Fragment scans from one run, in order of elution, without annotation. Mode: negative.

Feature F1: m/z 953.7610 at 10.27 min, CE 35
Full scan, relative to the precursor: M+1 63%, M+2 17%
(124.138 56)
(147.902 68)
(221.918 68)
(233.800 76)
(249.737 85)
(260.743 75)
(377.183 88)
(442.473 81)
(507.435 100)

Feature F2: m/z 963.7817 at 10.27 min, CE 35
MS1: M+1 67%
(132.900 60)
(154.120 71)
(170.145 75)
(204.246 90)
(218.140 82)
(244.943 89)
(393.951 99)
(433.143 97)
(541.201 100)

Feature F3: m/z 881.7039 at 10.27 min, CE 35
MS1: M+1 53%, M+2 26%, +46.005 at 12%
(99.029 7)
(110.096 8)
(136.161 10)
(146.963 11)
(152.809 12)
(213.966 13)
(391.467 15)
(490.134 14)
(679.441 13)
(700.559 18)
(701.562 24)
(702.560 19)
(703.563 46)
(743.605 21)
(744.609 19)
(745.608 48)
(835.657 100)

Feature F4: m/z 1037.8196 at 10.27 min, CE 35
(157.141 74)
(167.810 83)
(172.134 78)
(174.940 73)
(180.050 72)
(221.049 80)
(313.283 77)
(328.055 94)
(484.339 94)
(610.046 85)
(677.901 90)
(718.722 88)
(754.961 99)
(915.230 91)
(1022.874 100)

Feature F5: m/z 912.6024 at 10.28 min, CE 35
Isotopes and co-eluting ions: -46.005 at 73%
(332.684 4)
(759.521 5)
(776.547 20)
(788.545 4)
(866.597 100)

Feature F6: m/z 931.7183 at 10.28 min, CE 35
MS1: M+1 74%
(129.832 12)
(178.176 14)
(214.958 14)
(223.117 13)
(279.004 15)
(279.021 15)
(437.866 17)
(641.383 16)
(777.553 22)
(795.561 100)

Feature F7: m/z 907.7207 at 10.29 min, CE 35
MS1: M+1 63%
(133.005 5)
(136.300 5)
(173.407 100)
(194.000 6)
(199.646 5)
(284.486 7)
(289.501 6)
(310.273 7)
(344.498 6)

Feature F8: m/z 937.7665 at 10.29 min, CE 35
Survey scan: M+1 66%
(759.523 8)
(875.593 5)
(891.620 100)

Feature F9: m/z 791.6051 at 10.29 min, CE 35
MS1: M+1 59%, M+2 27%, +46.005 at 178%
(198.906 5)
(199.115 7)
(210.248 5)
(216.005 5)
(237.897 5)
(249.813 5)
(278.156 5)
(356.039 6)
(451.460 7)
(542.026 6)
(616.086 7)
(627.518 34)
(655.550 100)
(699.557 9)
(745.399 17)
(745.600 74)

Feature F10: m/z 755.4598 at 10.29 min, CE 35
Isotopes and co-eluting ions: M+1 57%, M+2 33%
(130.114 4)
(181.158 5)
(220.065 6)
(226.813 5)
(235.915 6)
(262.216 6)
(274.961 6)
(292.797 5)
(390.352 6)
(484.924 6)
(577.358 100)
(619.404 38)
(709.454 77)

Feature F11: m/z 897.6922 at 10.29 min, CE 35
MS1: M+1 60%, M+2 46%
(102.950 29)
(126.010 45)
(133.021 40)
(137.879 44)
(164.862 36)
(168.827 41)
(200.782 51)
(220.269 50)
(273.965 55)
(748.002 61)
(851.577 100)

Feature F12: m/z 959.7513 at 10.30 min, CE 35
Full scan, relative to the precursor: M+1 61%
(97.887 40)
(132.120 64)
(182.094 76)
(202.848 76)
(319.309 100)
(408.901 91)
(691.659 92)
(904.025 96)

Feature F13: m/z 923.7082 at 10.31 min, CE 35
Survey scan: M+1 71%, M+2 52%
(96.134 17)
(109.954 21)
(118.902 18)
(132.936 21)
(743.604 49)
(745.610 100)
(877.709 38)
(920.141 31)

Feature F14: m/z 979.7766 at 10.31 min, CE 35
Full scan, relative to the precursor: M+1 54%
(174.087 7)
(262.267 8)
(269.995 8)
(521.400 9)
(933.668 100)

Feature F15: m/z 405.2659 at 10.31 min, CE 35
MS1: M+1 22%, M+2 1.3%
(314.258 7)
(331.266 11)
(332.269 100)
(360.264 9)

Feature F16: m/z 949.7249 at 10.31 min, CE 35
(120.936 60)
(122.876 56)
(125.109 56)
(147.081 68)
(171.173 72)
(221.140 74)
(224.209 77)
(250.050 81)
(404.708 87)
(875.989 100)

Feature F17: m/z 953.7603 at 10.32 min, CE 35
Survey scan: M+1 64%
(689.499 4)
(773.537 5)
(776.547 34)
(801.571 8)
(908.643 100)

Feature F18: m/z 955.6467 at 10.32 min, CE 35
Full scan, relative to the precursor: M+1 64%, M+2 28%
(589.530 5)
(622.578 5)
(647.874 5)
(695.544 4)
(699.149 5)
(777.544 38)
(819.582 18)
(891.628 8)
(909.646 100)
(920.877 4)
(943.119 5)

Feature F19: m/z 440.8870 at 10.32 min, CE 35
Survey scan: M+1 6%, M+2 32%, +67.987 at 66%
(68.888 5)
(126.009 6)
(146.960 22)
(149.146 5)
(174.955 100)
(304.913 80)
(350.694 6)
(385.984 6)
(435.845 6)

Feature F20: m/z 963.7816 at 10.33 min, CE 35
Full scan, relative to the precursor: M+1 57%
(99.886 37)
(141.983 59)
(148.040 58)
(167.972 67)
(195.840 90)
(199.252 100)
(233.876 80)
(275.043 81)
(515.281 96)
(613.026 93)
(647.329 97)
(934.364 88)

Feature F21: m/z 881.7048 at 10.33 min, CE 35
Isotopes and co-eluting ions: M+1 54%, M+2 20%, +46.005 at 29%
(106.853 12)
(117.085 12)
(124.842 11)
(128.876 13)
(185.979 17)
(228.992 16)
(696.441 19)
(701.560 25)
(703.561 77)
(744.601 29)
(745.610 53)
(835.658 100)

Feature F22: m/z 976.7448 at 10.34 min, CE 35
(111.119 61)
(127.161 55)
(205.761 67)
(223.013 70)
(246.133 81)
(299.161 72)
(363.790 76)
(401.990 76)
(459.094 95)
(500.037 92)
(611.596 100)

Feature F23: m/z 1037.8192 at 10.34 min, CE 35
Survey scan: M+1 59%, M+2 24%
(104.106 49)
(109.059 59)
(119.079 82)
(135.009 70)
(144.062 80)
(149.018 98)
(159.184 81)
(163.901 78)
(303.926 84)
(363.949 96)
(466.832 93)
(475.881 100)
(609.031 98)

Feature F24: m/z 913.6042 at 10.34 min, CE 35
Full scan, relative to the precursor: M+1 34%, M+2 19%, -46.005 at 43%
(110.957 5)
(119.976 5)
(120.987 5)
(203.246 8)
(634.323 8)
(706.661 9)
(777.546 28)
(821.121 9)
(867.599 100)

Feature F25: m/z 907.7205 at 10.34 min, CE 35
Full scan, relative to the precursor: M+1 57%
(95.964 39)
(130.134 57)
(144.951 60)
(148.009 68)
(154.898 64)
(177.945 72)
(232.812 74)
(250.956 100)
(305.798 83)
(361.317 92)
(399.011 77)
(525.545 86)
(551.539 85)
(578.514 81)
(642.297 96)

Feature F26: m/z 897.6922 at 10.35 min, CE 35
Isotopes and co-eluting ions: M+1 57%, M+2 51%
(98.965 10)
(213.147 17)
(327.333 18)
(345.754 17)
(502.896 19)
(715.037 20)
(740.691 21)
(761.520 20)
(851.575 100)

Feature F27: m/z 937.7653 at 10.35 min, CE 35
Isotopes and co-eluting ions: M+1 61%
(194.937 4)
(214.815 5)
(245.763 4)
(317.011 4)
(438.763 5)
(760.526 10)
(859.978 5)
(892.622 100)

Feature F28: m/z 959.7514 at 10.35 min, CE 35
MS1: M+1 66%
(110.908 21)
(211.067 26)
(244.724 30)
(281.247 100)
(284.280 26)
(296.197 26)
(521.392 26)
(625.061 37)
(823.592 33)

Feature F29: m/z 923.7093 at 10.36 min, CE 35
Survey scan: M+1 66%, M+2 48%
(125.127 22)
(130.852 24)
(141.935 28)
(209.898 29)
(222.141 36)
(316.830 35)
(617.533 37)
(679.315 39)
(743.603 50)
(744.615 39)
(745.609 100)
(877.702 57)

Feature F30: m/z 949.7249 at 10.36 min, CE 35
(98.098 34)
(138.939 55)
(156.931 59)
(281.246 100)
(299.905 68)
(380.183 72)
(714.593 82)

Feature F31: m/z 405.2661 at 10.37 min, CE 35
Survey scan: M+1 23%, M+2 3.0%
(314.259 13)
(331.267 13)
(332.269 100)
(360.264 7)

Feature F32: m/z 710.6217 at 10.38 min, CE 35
(113.854 87)
(157.053 72)
(210.138 100)
(226.996 86)
(246.934 85)
(280.862 96)
(328.045 94)

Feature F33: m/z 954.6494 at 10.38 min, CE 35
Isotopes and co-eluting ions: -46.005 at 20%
(255.897 4)
(499.845 4)
(776.547 5)
(777.544 33)
(819.584 17)
(909.646 100)
(946.279 6)

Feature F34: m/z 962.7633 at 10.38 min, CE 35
(120.980 47)
(154.814 48)
(161.072 47)
(175.219 55)
(209.136 68)
(262.727 62)
(291.181 61)
(328.682 62)
(523.003 77)
(583.930 65)
(794.553 100)

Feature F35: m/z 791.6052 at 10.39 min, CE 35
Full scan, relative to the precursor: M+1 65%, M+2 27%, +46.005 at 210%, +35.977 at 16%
(143.095 4)
(266.930 5)
(298.922 5)
(325.404 5)
(429.921 5)
(627.518 31)
(647.716 5)
(655.550 100)
(699.558 10)
(729.571 8)
(733.698 5)
(745.397 15)
(745.599 87)

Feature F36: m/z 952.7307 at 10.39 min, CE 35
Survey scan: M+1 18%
(95.006 38)
(104.892 65)
(111.037 49)
(243.743 77)
(306.169 83)
(310.820 79)
(347.392 85)
(388.171 90)
(434.360 70)
(483.459 79)
(820.584 92)
(943.700 100)

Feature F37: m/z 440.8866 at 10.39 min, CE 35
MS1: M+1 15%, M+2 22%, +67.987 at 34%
(146.960 39)
(174.955 100)
(213.161 6)
(215.757 7)
(221.936 6)
(304.912 86)
(326.861 7)
(431.132 7)

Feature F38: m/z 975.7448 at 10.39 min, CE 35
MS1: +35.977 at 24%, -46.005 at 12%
(99.074 45)
(144.868 68)
(144.883 57)
(185.106 73)
(218.988 70)
(227.928 74)
(393.258 100)
(454.770 85)
(726.007 89)

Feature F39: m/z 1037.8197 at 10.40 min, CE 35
(117.864 41)
(150.118 49)
(158.194 54)
(283.789 65)
(318.938 72)
(348.388 100)
(435.724 68)
(569.277 79)
(633.936 76)
(665.870 68)
(665.935 88)

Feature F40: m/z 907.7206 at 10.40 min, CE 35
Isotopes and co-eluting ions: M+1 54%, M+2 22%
(99.117 53)
(122.044 56)
(165.839 68)
(205.176 80)
(259.740 81)
(297.695 94)
(305.985 90)
(329.361 86)
(682.761 100)

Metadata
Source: Homo sapiens
MS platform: Obitrap ID-X Tribrid
Sample: decomposition stage: Fresh; material: tibial bone; time: 2-10 days (fresh, pre-placement); method: HILIC, negative ESI, metabolomics; clinical group: deceased body donor
Dataset: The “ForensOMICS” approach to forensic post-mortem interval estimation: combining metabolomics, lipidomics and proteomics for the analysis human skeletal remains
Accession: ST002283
